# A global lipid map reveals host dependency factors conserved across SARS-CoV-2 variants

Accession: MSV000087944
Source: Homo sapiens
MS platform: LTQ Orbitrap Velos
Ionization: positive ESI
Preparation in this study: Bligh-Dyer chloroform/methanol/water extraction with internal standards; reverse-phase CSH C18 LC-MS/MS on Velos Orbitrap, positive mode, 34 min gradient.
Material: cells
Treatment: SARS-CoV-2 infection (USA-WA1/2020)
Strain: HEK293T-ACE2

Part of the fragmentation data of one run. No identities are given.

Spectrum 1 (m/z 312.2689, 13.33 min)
{"data": {"312.270": 100, "231.773": 1, "236.025": 1, "248.158": 1, "307.836": 1}}

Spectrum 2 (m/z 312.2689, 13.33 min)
{"data": {"294.192": 100, "276.209": 50, "295.244": 31, "253.955": 21, "267.120": 17, "130.166": 15, "250.087": 13, "183.100": 8, "235.237": 8, "184.122": 7, "253.064": 6, "266.041": 6, "140.011": 5, "220.099": 5, "229.264": 5, "194.040": 4, "271.043": 4, "270.223": 4}}

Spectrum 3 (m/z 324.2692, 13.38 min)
{"data": {"306.293": 100, "307.270": 68, "282.314": 23, "267.740": 18, "156.052": 16, "207.251": 15, "188.007": 11, "225.255": 10, "247.067": 9, "278.328": 9, "179.980": 8, "156.926": 8, "211.122": 7, "271.249": 7, "105.069": 7, "240.269": 7, "227.269": 4}}

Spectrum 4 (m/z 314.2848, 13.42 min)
{"data": {"314.285": 100, "112.909": 1, "151.848": 1, "170.864": 1, "106.932": 1, "199.811": 1, "128.162": 1}}

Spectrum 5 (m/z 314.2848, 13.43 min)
{"data": {"296.262": 100, "297.224": 86, "254.275": 56, "270.221": 35, "187.095": 22, "272.971": 19, "195.236": 16, "272.268": 14, "282.198": 14, "279.199": 13, "268.142": 12, "170.036": 12, "285.352": 11, "286.315": 10, "255.942": 10, "156.177": 10, "229.933": 10, "142.117": 10, "220.026": 7, "180.045": 6, "112.924": 6, "99.034": 6, "294.332": 5, "233.097": 5, "269.151": 5, "185.024": 5, "244.244": 4, "208.087": 4}}

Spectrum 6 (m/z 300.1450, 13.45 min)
{"data": {"300.145": 100, "185.823": 1, "233.266": 1, "203.910": 1}}

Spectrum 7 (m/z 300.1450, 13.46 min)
{"data": {"283.192": 100, "282.277": 46, "200.141": 8, "242.177": 8, "255.197": 8, "254.291": 7, "240.096": 7, "173.137": 6, "111.006": 5, "244.263": 5, "253.187": 5, "241.132": 5, "225.238": 4, "258.247": 4}}

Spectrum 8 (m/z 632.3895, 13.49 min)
{"data": {"235.030": 100, "130.972": 74, "251.136": 38, "405.226": 24, "509.224": 21, "329.211": 19, "197.040": 19, "301.096": 16, "225.081": 12, "193.045": 11, "184.007": 10, "614.470": 10, "209.116": 9, "313.233": 7, "206.987": 7, "327.075": 7, "311.115": 7, "286.969": 5, "199.002": 5, "129.030": 5, "116.977": 4}}

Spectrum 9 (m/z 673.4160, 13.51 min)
{"data": {"495.492": 100, "655.361": 37, "614.395": 17, "184.150": 15, "656.691": 11, "615.471": 10, "521.589": 9, "546.139": 8, "559.446": 8, "584.282": 8, "613.500": 8, "386.428": 7, "283.184": 7, "550.744": 7, "629.459": 6, "387.333": 6, "549.565": 5, "505.210": 5, "627.934": 5, "447.321": 5, "537.206": 5, "612.410": 4}}

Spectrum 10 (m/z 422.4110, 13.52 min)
{"data": {"404.230": 100, "405.371": 69, "365.042": 65, "312.284": 35, "394.729": 32, "350.677": 30, "363.990": 29, "287.125": 29, "412.903": 27, "319.345": 24, "359.741": 23, "361.297": 21, "362.261": 21, "129.125": 20, "290.205": 20, "234.221": 19, "328.935": 19, "244.094": 19, "322.915": 18, "242.254": 16, "376.187": 15, "378.673": 15, "381.199": 14, "349.175": 14, "204.174": 12, "282.311": 12, "203.158": 11, "337.347": 10}}

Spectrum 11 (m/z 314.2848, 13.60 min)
{"data": {"296.231": 100, "297.313": 64, "187.171": 32, "142.075": 28, "206.201": 24, "202.210": 20, "240.288": 19, "258.289": 18, "286.241": 17, "230.237": 17, "205.108": 15, "158.123": 13, "184.227": 12, "300.279": 11, "81.084": 11, "279.315": 10, "201.031": 9, "257.110": 9, "251.187": 9, "272.957": 8, "282.125": 6, "149.148": 6, "147.133": 6, "114.086": 4, "216.237": 4}}

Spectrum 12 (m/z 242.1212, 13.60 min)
{"data": {"242.121": 100, "196.983": 1, "95.076": 1, "93.107": 1, "106.065": 1, "203.952": 1, "175.078": 1, "101.957": 1}}

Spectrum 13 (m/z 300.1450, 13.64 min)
{"data": {"300.145": 100, "267.164": 1, "283.774": 1, "207.163": 1, "190.158": 1, "193.997": 1, "268.139": 1}}

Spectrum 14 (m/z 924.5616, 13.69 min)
{"data": {"788.527": 100, "839.639": 72, "789.611": 71, "898.601": 37, "810.475": 35, "633.917": 30, "650.503": 30, "808.187": 28, "665.494": 27, "866.545": 25, "887.560": 24, "664.264": 24, "255.115": 24, "856.076": 22, "701.506": 21, "647.364": 20, "265.122": 20, "888.565": 19, "907.046": 18, "862.363": 17, "819.353": 17, "822.779": 17, "772.367": 16, "739.596": 14, "566.616": 14, "490.375": 13, "659.539": 12, "864.495": 11}}

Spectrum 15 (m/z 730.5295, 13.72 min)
{"data": {"184.074": 100, "185.077": 26, "186.078": 12}}

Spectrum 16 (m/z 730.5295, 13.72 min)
{"data": {"184.029": 100, "185.015": 31, "186.022": 14}}

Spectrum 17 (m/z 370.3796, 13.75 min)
{"data": {"158.965": 100, "257.900": 49, "327.971": 47, "141.092": 44, "90.110": 42, "98.065": 40, "170.036": 38, "194.161": 38, "126.015": 38, "212.941": 38}}

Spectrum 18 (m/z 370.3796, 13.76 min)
{"data": {"353.305": 100, "328.392": 44, "256.778": 37, "314.210": 36, "158.986": 34, "227.085": 30, "315.146": 27, "248.239": 25, "123.078": 24, "260.196": 23, "100.040": 17, "276.990": 15, "311.278": 15, "214.050": 14, "156.096": 14, "151.184": 13, "138.957": 12, "99.131": 12, "267.122": 12, "193.077": 12, "335.356": 12, "291.128": 11, "247.250": 11, "201.239": 11, "270.107": 10, "232.080": 10, "327.246": 10, "324.353": 9}}

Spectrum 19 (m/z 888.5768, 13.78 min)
{"data": {"752.464": 100, "870.886": 16, "803.231": 14, "830.487": 13, "751.513": 12, "753.187": 9, "829.571": 7, "750.032": 6, "844.484": 6, "705.480": 5, "795.434": 5, "681.236": 5, "854.882": 4}}

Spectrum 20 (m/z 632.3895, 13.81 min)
{"data": {"235.055": 100, "131.003": 68, "509.253": 39, "589.416": 19, "311.164": 18, "405.271": 18, "225.072": 16, "339.222": 15, "491.488": 15, "197.047": 14, "313.189": 13, "301.150": 13, "206.995": 10, "366.308": 10, "251.114": 10, "209.124": 9, "518.242": 9, "193.008": 9, "433.248": 9, "355.187": 8, "614.626": 8, "116.968": 8, "327.230": 5, "574.416": 5, "287.306": 5, "233.148": 4, "571.580": 4}}

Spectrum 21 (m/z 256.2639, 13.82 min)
{"data": {"196.049": 100, "239.205": 93, "238.297": 93, "162.047": 90, "214.979": 41, "194.065": 38, "228.096": 34, "116.134": 23, "200.189": 22, "161.099": 17, "221.251": 15, "186.117": 13, "166.017": 12, "194.937": 11, "84.121": 10, "171.208": 9, "157.975": 9, "227.241": 9, "102.097": 8, "97.128": 4, "100.107": 4}}

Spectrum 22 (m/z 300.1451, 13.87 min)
{"data": {"300.146": 100, "100.022": 1, "204.171": 1}}

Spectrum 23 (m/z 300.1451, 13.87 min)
{"data": {"283.152": 100, "282.146": 37, "238.190": 19, "254.165": 15, "264.159": 14, "231.958": 13, "240.164": 12, "265.283": 12, "225.202": 11, "168.935": 11, "210.174": 9, "240.985": 8, "200.168": 7, "164.914": 7, "226.999": 5, "224.123": 5, "255.211": 5, "76.070": 5, "239.259": 5, "159.089": 4, "237.181": 4, "226.213": 4, "242.176": 4}}

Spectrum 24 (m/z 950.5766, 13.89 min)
{"data": {"865.584": 100, "814.589": 86, "348.953": 26, "646.259": 25, "932.624": 18, "820.641": 14, "892.249": 14, "690.680": 13, "391.142": 12, "659.286": 11, "918.306": 11, "694.279": 10, "423.076": 8, "741.156": 8, "432.162": 7, "747.580": 7, "790.716": 6, "563.976": 6, "826.446": 5, "813.708": 5, "708.502": 5, "849.662": 5, "914.671": 5, "874.689": 4}}

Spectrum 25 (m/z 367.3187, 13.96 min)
{"data": {"367.319": 100, "330.716": 4, "295.291": 3, "226.879": 3, "125.993": 3, "278.969": 3, "267.049": 3, "229.157": 3, "229.220": 3, "218.818": 3, "162.970": 3, "163.173": 3}}

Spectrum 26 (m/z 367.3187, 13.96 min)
{"data": {"349.267": 100, "350.401": 35, "332.283": 25, "293.230": 18, "321.306": 16, "145.099": 14, "358.269": 13, "231.267": 11, "247.265": 11, "239.279": 10, "255.252": 10, "291.352": 9, "175.190": 9, "169.056": 8, "233.248": 7, "285.186": 7, "331.314": 7, "91.043": 7, "237.158": 6, "241.122": 6, "165.183": 6, "283.283": 6, "201.015": 6, "219.193": 6, "203.162": 5, "340.165": 5, "309.330": 4}}

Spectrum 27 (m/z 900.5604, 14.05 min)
{"data": {"286.922": 100, "637.373": 16, "755.974": 16, "813.508": 15, "827.616": 11, "878.270": 10, "883.288": 9, "739.373": 9, "494.225": 9, "496.369": 8, "837.086": 8, "806.454": 8, "659.490": 8, "786.367": 8, "640.333": 8, "481.003": 7, "657.580": 7, "423.269": 6, "645.240": 6, "862.449": 6, "841.603": 5, "754.449": 5, "626.385": 5, "371.277": 5, "476.825": 5, "600.508": 5}}

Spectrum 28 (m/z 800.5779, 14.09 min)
{"data": {"782.498": 100, "184.023": 61, "741.527": 41, "644.525": 25, "765.538": 19, "677.476": 18, "706.551": 15, "545.419": 14, "488.403": 13, "409.270": 13, "597.516": 12, "571.668": 12, "570.436": 11, "659.695": 10, "563.202": 9, "617.427": 9, "604.367": 9, "676.631": 8, "699.276": 8, "742.619": 8, "622.577": 7, "685.849": 7, "665.569": 6, "757.361": 5, "613.648": 5, "500.480": 5, "766.607": 4}}

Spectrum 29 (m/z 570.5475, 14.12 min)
{"data": {"272.252": 100, "225.135": 45, "254.280": 18, "371.245": 16, "328.397": 11, "135.000": 10, "496.543": 9, "149.046": 6, "553.431": 6, "163.076": 5, "151.137": 5, "137.052": 4}}

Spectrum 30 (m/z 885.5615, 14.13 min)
{"data": {"625.484": 100, "341.109": 31, "827.570": 23, "771.325": 20, "623.501": 19, "546.998": 18, "712.273": 18, "624.336": 14, "867.999": 14, "525.378": 13, "663.635": 13, "455.411": 12, "744.447": 11, "641.657": 10, "504.243": 10, "843.254": 10, "704.693": 9, "609.400": 9, "808.425": 9, "850.705": 8, "865.550": 7, "343.265": 6, "826.598": 6, "770.444": 5, "725.708": 5, "509.210": 5, "679.047": 5, "278.045": 4}}

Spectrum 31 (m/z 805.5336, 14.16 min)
{"data": {"235.994": 100, "570.548": 44, "120.966": 16, "138.016": 11, "592.531": 7, "272.298": 5}}

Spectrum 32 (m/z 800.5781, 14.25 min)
{"data": {"782.656": 100, "184.138": 43, "479.128": 32, "764.539": 27, "659.697": 19, "570.710": 16, "715.967": 15, "741.833": 14, "783.507": 12, "622.584": 12, "664.943": 12, "573.007": 11, "720.172": 11, "571.609": 10, "589.525": 10, "221.091": 10, "617.654": 10, "677.577": 10, "470.218": 10, "616.519": 10, "604.601": 9, "516.204": 9, "481.438": 8, "501.788": 8, "268.159": 8, "791.463": 7, "565.513": 7, "688.695": 7}}

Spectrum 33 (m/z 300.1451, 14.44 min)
{"data": {"300.145": 100, "106.065": 1, "277.797": 1, "207.940": 1, "106.052": 1, "135.937": 1}}

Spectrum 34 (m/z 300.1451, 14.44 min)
{"data": {"283.204": 100, "282.227": 60, "281.123": 16, "258.096": 13, "200.167": 7, "264.237": 7, "192.022": 7, "265.127": 6, "255.188": 6, "244.217": 6, "225.250": 6, "240.196": 4, "272.288": 4}}

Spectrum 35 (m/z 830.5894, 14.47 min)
{"data": {"645.467": 100, "743.460": 41, "623.685": 18, "207.985": 17, "646.529": 17, "732.569": 16, "548.279": 15, "528.292": 13, "812.531": 12, "813.285": 9, "771.659": 8, "283.219": 8, "772.738": 7, "624.441": 6, "821.568": 6, "619.298": 5, "495.444": 5, "708.982": 4, "663.588": 4, "498.564": 4}}

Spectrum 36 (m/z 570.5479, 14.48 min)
{"data": {"272.255": 100, "225.152": 44, "254.256": 23, "328.269": 15, "496.506": 15, "371.142": 11, "135.149": 9, "553.463": 7, "123.035": 7, "207.171": 6, "137.111": 5, "172.184": 5, "121.076": 4, "163.145": 4}}

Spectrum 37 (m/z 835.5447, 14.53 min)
{"data": {"266.004": 100, "570.548": 30, "168.027": 24, "120.966": 10, "592.529": 6}}

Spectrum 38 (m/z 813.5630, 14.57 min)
{"data": {"570.677": 100, "701.522": 75, "755.546": 48, "743.820": 41, "796.627": 41, "795.898": 36, "628.565": 29, "627.549": 22, "370.349": 21, "336.013": 20, "519.740": 18, "797.286": 16, "191.990": 15, "476.360": 15, "615.684": 14, "731.442": 14, "424.263": 14, "426.445": 13, "690.506": 12, "399.386": 12, "452.500": 11, "184.018": 11, "702.360": 10, "645.491": 10, "450.268": 9, "728.587": 9, "770.438": 9, "254.089": 9}}

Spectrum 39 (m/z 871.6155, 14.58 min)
{"data": {"611.544": 100, "571.568": 53, "570.580": 43, "302.038": 41, "839.411": 29, "858.342": 24, "628.809": 19, "582.283": 17, "831.639": 14, "325.318": 12, "727.435": 11, "550.314": 10, "509.300": 10, "535.158": 9, "768.281": 9, "770.333": 9, "771.611": 8, "777.569": 7, "269.187": 7, "838.371": 6, "818.683": 6, "561.235": 6, "721.435": 6, "797.539": 5, "286.996": 5, "201.141": 5, "773.702": 5, "813.553": 5}}

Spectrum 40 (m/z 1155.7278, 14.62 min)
{"data": {"889.569": 100, "1105.939": 99, "857.699": 79, "1018.311": 65, "993.658": 50, "912.654": 49, "1137.688": 46, "1094.272": 22, "818.180": 14}}

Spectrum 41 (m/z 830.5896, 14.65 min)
{"data": {"645.491": 100, "743.471": 46, "646.451": 19, "744.592": 16, "817.036": 15, "207.966": 15, "812.729": 13, "623.507": 12, "771.379": 10, "283.085": 9, "772.484": 8, "732.681": 7, "424.377": 7, "408.335": 7, "760.446": 7, "724.621": 7, "255.181": 7, "716.511": 6, "256.182": 6, "758.555": 6, "571.349": 6, "311.269": 5, "745.376": 5, "528.223": 4, "472.368": 4, "514.540": 4}}

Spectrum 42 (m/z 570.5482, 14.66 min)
{"data": {"272.308": 100, "225.165": 45, "254.279": 27, "496.570": 20, "328.330": 16, "371.253": 12, "135.033": 11, "553.502": 6, "137.138": 6, "207.223": 6, "121.068": 6, "123.162": 5, "149.143": 5, "151.122": 4, "158.194": 4}}

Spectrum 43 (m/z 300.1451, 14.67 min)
{"data": {"283.222": 100, "282.268": 32, "226.240": 13, "222.161": 11, "263.289": 11, "217.152": 9, "264.250": 8, "246.253": 7, "265.286": 6, "176.089": 5, "145.133": 5, "72.101": 5, "244.261": 5, "127.120": 5, "228.039": 4, "272.144": 4, "138.015": 4}}

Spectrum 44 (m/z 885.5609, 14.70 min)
{"data": {"700.567": 100, "625.544": 11, "699.703": 9, "741.378": 6, "770.558": 5, "749.657": 4, "800.450": 4, "362.970": 4, "503.358": 4}}

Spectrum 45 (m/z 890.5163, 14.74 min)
{"data": {"266.004": 100, "168.027": 33, "120.966": 14, "625.520": 13, "647.502": 11, "341.306": 10}}

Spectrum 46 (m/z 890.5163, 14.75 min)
{"data": {"265.904": 100, "625.465": 74, "647.477": 73, "745.529": 44, "792.585": 17, "341.349": 8, "588.300": 7, "744.883": 4, "606.228": 4}}

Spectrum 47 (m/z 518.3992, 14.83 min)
{"data": {"501.499": 100, "402.361": 69, "459.098": 54, "460.173": 48, "461.058": 40, "360.443": 39, "483.378": 32, "488.585": 31, "278.326": 31, "361.349": 30, "371.171": 29, "280.135": 28, "431.318": 26, "406.464": 25, "221.176": 25, "265.828": 24, "424.960": 24, "418.749": 23, "474.458": 22, "256.248": 21, "349.655": 21, "415.360": 21, "353.154": 21, "199.165": 20, "308.290": 18, "408.277": 15, "350.357": 15, "485.419": 14}}

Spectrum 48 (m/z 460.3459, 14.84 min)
{"data": {"443.251": 100, "404.354": 96, "442.343": 81, "131.960": 64, "405.279": 55, "403.310": 51, "399.904": 48, "419.382": 45, "273.214": 42, "338.044": 41, "293.258": 37, "348.334": 34, "379.156": 32, "292.328": 29, "244.150": 29, "313.246": 28, "390.189": 24, "428.263": 23, "311.304": 23, "402.136": 22, "166.973": 22, "432.248": 21, "275.076": 21, "115.041": 19, "327.022": 17, "386.274": 17, "367.150": 14, "401.233": 13}}

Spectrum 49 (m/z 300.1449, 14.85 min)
{"data": {"283.292": 100, "282.215": 91, "254.200": 23, "240.280": 12, "241.102": 12, "258.128": 10, "225.163": 9, "158.990": 8, "264.311": 7, "226.161": 7, "197.086": 6, "247.302": 6, "111.094": 4}}

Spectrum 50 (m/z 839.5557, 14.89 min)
{"data": {"821.575": 100, "827.216": 97, "703.536": 62, "780.442": 47, "717.414": 29, "586.240": 28, "805.537": 28, "584.357": 28, "382.099": 28, "727.552": 27, "499.147": 25, "563.743": 23, "519.343": 22, "429.101": 20, "573.232": 20, "795.550": 19, "471.213": 19, "761.474": 19, "819.309": 18, "741.440": 16, "489.958": 16, "183.946": 14, "820.364": 13, "395.253": 13, "699.061": 12, "768.310": 10, "803.477": 9, "779.454": 8}}

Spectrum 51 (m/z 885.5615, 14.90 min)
{"data": {"700.600": 100, "625.616": 97, "699.893": 20, "503.223": 15, "826.543": 13, "868.977": 13, "749.825": 12, "314.390": 10, "798.368": 8, "770.700": 8, "603.233": 8, "286.135": 7, "393.224": 7, "787.337": 7, "761.685": 6, "547.231": 6, "643.592": 6, "375.189": 6, "480.370": 6, "877.080": 6, "455.231": 5, "267.249": 5, "499.391": 5, "799.548": 5, "367.100": 5, "305.166": 5, "443.265": 5, "844.128": 5}}
